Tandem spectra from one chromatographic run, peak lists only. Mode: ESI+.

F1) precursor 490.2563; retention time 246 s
86.0988 6
116.0733 14
132.1034 5
169.0973 5
219.1107 5
225.1507 9
229.1555 100
230.1565 20
237.1242 5
243.1165 8
245.1167 7
253.1526 4
263.1359 12
267.1176 5
281.0867 5
310.2123 5
342.2482 6
358.1819 5
359.1584 15
375.2178 5
381.2919 5
390.7255 5
420.2609 5
472.2533 5
473.2963 7
477.2663 5
488.2462 5
490.2513 7

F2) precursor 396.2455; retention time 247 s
103.0755 12
166.0666 10
167.0530 8
170.1213 12
178.0881 13
183.0960 10
195.0876 10
196.1262 8
211.1490 18
212.1128 21
213.0682 16
220.1445 9
229.1565 100
230.1660 17
238.1004 9
266.1093 11
280.1484 17
294.1465 10
308.1469 9
314.1539 9
325.1258 9
325.1992 19
348.1120 11
353.1955 41
354.1375 8
375.0706 10
379.2432 13
394.1853 8

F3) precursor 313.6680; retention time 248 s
86.0718 2
86.0982 4
87.0993 2
99.0837 2
116.0716 100
117.0736 8
118.0762 2
154.1667 2
157.0614 2
160.0546 6
178.0627 7
183.1542 6
188.0441 3
189.0490 3
200.1604 8
205.0713 4
206.0300 2
206.0548 19
211.1483 6
228.1962 2
231.0550 2
255.1319 3
273.1357 67
274.0499 2
274.1384 18
291.1347 2
301.1302 53
302.1373 8

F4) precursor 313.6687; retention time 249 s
86.0992 10
116.0710 100
117.0649 4
117.0786 5
148.1175 4
155.0737 3
160.0526 8
161.0539 4
165.1094 3
173.1341 5
178.0615 17
179.0626 4
183.1494 7
188.0228 4
188.0443 6
200.1657 7
206.0564 14
211.1449 8
255.1230 3
267.1690 4
273.1332 98
274.1009 4
274.1361 22
275.1412 6
277.2137 3
301.1282 88
302.1266 10
303.1366 3

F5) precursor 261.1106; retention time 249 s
120.0796 65
189.1519 24
200.0418 100
200.1005 67
217.0226 88
233.1337 35
243.1225 18
259.2395 41

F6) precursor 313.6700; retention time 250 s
87.0987 8
110.0895 8
116.0216 9
116.0711 51
117.0775 10
147.1166 11
149.0652 14
161.1354 12
179.0676 12
183.1528 23
184.0936 7
184.1436 7
198.1456 11
200.1124 9
200.1562 7
206.0480 7
208.0726 7
211.1498 17
249.1734 11
251.0907 9
269.1303 8
273.1321 100
277.2134 10
277.2313 16
295.2182 8
301.1237 38
303.1498 14
312.1605 8

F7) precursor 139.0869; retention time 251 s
109.0785 7
120.0381 9
121.0554 6
121.0763 19
122.0448 4
139.0885 100

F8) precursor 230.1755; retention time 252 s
132.1055 100
171.0431 22
175.0689 20
181.0670 25
181.0981 57
183.1186 14
184.1663 16
211.0972 26
214.0231 25

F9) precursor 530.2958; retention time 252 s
93.0728 9
103.0772 9
106.0523 10
127.0897 12
129.0876 11
153.0582 10
155.0808 9
215.1397 14
221.1435 9
229.1557 65
233.1588 9
245.1317 13
255.1166 19
266.1730 13
284.1611 10
299.1328 10
309.1890 12
311.1382 11
313.1253 10
324.1579 10
327.1979 9
328.1658 9
357.1890 9
377.2235 20
383.2052 9
464.1897 13
514.2170 13
530.2968 100

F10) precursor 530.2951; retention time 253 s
109.0756 18
166.0976 18
171.0793 20
223.1504 23
229.1581 100
231.1788 18
232.1117 18
259.0705 19
271.1447 47
272.1322 20
285.1746 27
293.2051 21
295.1392 29
299.1427 48
300.1449 29
302.1462 29
310.2215 20
314.2444 22
319.1303 19
327.2682 20
342.1438 20
367.0215 22
380.1518 22
421.1587 18
428.2208 19
432.2133 17
437.2210 23
504.2573 24

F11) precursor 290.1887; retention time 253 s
116.0573 13
157.0542 9
176.0815 22
178.1339 8
191.0878 9
193.1354 7
199.0179 13
202.0773 12
204.0802 10
208.1442 9
231.0766 12
239.1522 2
244.0340 7
247.1358 8
248.1446 22
251.1541 9
272.1128 10
290.1871 100

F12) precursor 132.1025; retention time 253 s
86.0974 100
86.6663 25

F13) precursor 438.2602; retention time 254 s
106.0528 42
116.0708 100
137.0970 26
167.0960 27
168.0680 33
182.1183 29
183.1554 27
203.1167 38
210.1187 29
211.1275 27
217.1297 28
227.1805 28
229.1493 93
231.0611 43
263.0800 30
264.1945 26
265.1572 31
273.0652 32
280.1333 28
291.1996 26
295.2029 28
307.1178 38
319.1918 30
323.1921 69
324.1969 34
324.2501 33
369.1833 29
381.1832 39

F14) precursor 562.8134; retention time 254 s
101.0717 17
116.0604 21
118.0904 19
171.1499 32
183.1464 13
185.1287 14
193.0940 31
195.1180 17
199.1127 18
199.1398 40
209.0839 14
220.1384 14
221.0782 20
226.1164 16
227.0993 18
229.1599 52
230.1169 100
239.1737 15
245.1247 27
246.1394 15
303.2022 13
342.1830 15
344.1823 42
357.1928 14
361.1925 18
455.2662 29
472.2489 18
472.2724 16

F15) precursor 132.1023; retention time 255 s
125.9177 18
132.1030 100

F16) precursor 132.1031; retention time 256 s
86.0955 35
132.1021 100

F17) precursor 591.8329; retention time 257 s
116.0677 9
120.0820 100
129.0914 8
147.1141 18
201.1230 7
229.1206 9
229.1542 15
233.1649 21
242.1894 8
261.1633 10
263.1038 48
264.1143 6
275.2071 37
276.2213 7
279.1148 10
289.0958 10
307.1124 28
308.1087 6
330.2312 7
342.2032 7
376.1913 51
377.2005 14
388.2902 11
420.1954 13
489.2749 8
501.3685 8
502.3821 9
591.8350 54

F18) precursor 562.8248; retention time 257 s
118.0889 31
121.0927 14
159.9915 18
182.1036 19
195.1201 14
199.1112 18
199.1447 27
219.1301 15
227.0948 32
228.1088 20
229.1272 19
229.1562 59
230.1186 25
233.1681 15
245.1190 27
321.1525 14
326.1693 17
342.1551 15
342.1905 31
344.1343 14
344.1877 100
360.2029 19
362.1999 17
373.1287 14
397.2031 19
443.2538 14
454.2797 16
455.2616 23

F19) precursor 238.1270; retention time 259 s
163.0638 13
190.0594 15
195.1042 12
204.0747 8
225.1162 5
238.1292 100

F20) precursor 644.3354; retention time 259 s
167.1133 3
213.1221 7
227.1157 4
229.1553 100
230.1150 5
230.1612 21
241.0791 4
244.1277 4
247.1140 3
255.1130 10
256.1142 3
257.1448 11
257.1694 4
258.1570 4
267.1357 4
283.1020 8
296.1532 5
340.1886 21
341.1860 3
344.1801 3
360.1965 3
372.1624 5
380.1631 4
388.1731 5
388.2015 6
416.1864 12
417.1963 4
494.2426 4

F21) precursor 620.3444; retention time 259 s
116.0690 45
120.0760 57
129.1040 82
187.1031 68
204.1398 45
217.0924 46
229.1198 43
230.1257 62
234.1674 53
242.1861 69
244.1251 64
261.1619 50
263.0894 67
263.1492 45
267.9426 79
269.9366 47
290.9254 47
307.1152 86
329.9649 51
331.9581 60
332.2327 100
370.2658 46
376.1815 64
393.9843 42
476.7301 55
489.2593 43
558.0209 64
583.3431 46

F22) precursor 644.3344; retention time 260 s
167.1565 7
183.1498 6
227.1121 6
229.1554 100
230.1588 15
255.1115 18
257.1521 7
283.1158 16
284.1103 6
287.1412 6
296.1572 7
299.1634 6
301.1586 7
327.2002 5
340.1951 21
341.1885 11
342.2385 7
344.1868 8
360.1883 6
360.2115 6
380.1576 8
383.2262 8
408.1941 7
416.1832 10
420.1916 5
440.1718 6
493.2571 10
625.3334 9

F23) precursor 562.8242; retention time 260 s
116.0419 14
116.0716 16
118.0800 16
171.1491 21
184.1126 19
217.1298 25
220.1057 13
227.1035 23
229.1555 100
230.1640 15
235.1499 25
244.1277 26
245.1358 17
257.0850 14
263.1332 18
264.1356 15
276.0933 15
282.0628 17
337.1476 14
342.1595 36
344.1298 16
344.1911 43
345.1906 21
414.2055 16
418.1826 14
463.3055 15
543.3423 13
561.2387 16

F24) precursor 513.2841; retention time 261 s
147.0743 13
168.0211 12
171.1409 8
193.1004 8
199.1494 27
208.0985 9
209.0849 12
213.1125 8
215.1509 11
228.1160 10
229.1478 27
230.1099 13
231.1636 10
233.1303 11
242.1195 9
245.1149 100
246.1049 11
254.0950 10
257.1286 8
264.0854 8
284.1349 12
310.2159 13
341.2121 9
342.1691 10
358.2163 8
396.2429 9
414.7139 8
417.2072 8

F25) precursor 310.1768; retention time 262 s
104.0509 23
120.0833 31
147.0791 36
192.0514 21
192.0981 20
193.0855 27
193.1017 39
198.1120 22
235.9763 15
244.1682 16
248.0844 25
255.1788 24
262.9947 34
264.0641 21
264.1113 23
264.1651 100
265.0927 28
265.1670 15
267.1119 34
281.1895 71
287.0029 19
291.1841 9
292.0855 20
292.1732 39
292.2040 8

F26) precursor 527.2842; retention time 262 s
87.0468 16
103.0784 18
116.0697 42
182.0903 13
183.1491 13
185.0535 13
199.1044 18
200.0779 21
209.1278 14
229.1217 31
229.1544 100
230.1736 23
241.1360 15
244.1249 14
244.1446 15
271.1513 19
273.1437 25
278.1488 14
299.1409 29
300.1486 14
301.1282 13
325.1937 14
331.2108 14
354.6783 16
492.1638 17
502.2019 14
507.1990 18
511.2862 15

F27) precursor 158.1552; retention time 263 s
102.0918 16
158.1557 100

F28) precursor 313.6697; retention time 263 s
86.0910 3
116.0721 100
117.0760 5
124.0769 3
143.0932 4
174.1004 3
183.1486 4
188.0426 5
194.0982 5
197.1300 6
199.1447 4
203.1418 7
205.0792 3
206.0568 24
208.0585 5
211.1463 17
212.0525 4
214.1134 4
231.1284 10
233.0783 4
245.0672 4
259.1134 6
273.0461 4
273.1333 64
274.1403 13
285.1723 5
301.1338 32
302.1277 15

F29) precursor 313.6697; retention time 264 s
116.0707 100
117.0376 6
140.1091 8
183.1485 10
188.0485 6
194.0550 7
202.0891 11
204.8664 8
205.0773 6
206.0597 21
211.1496 9
213.0708 7
214.1057 7
218.0462 6
231.0876 12
232.1175 10
241.2011 8
259.1108 6
271.1735 6
273.1336 81
274.1414 23
277.2200 12
289.1359 7
295.2323 7
301.0712 10
301.1306 67
302.1339 14
307.0742 9

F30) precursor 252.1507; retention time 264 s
131.0650 9
163.0913 4
185.1010 9
211.1437 6
252.1531 100

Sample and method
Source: Staphylococcus capitis
MS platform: maXis
Preparation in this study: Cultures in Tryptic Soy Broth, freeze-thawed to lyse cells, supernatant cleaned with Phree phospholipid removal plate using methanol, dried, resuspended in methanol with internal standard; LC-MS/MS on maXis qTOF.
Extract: methanol
Medium: Tryptic Soy Broth
Material: bacterial culture supernatant extract
Setting: healthy human skin isolate
Dataset: Staphylococcus healthy skin isolates
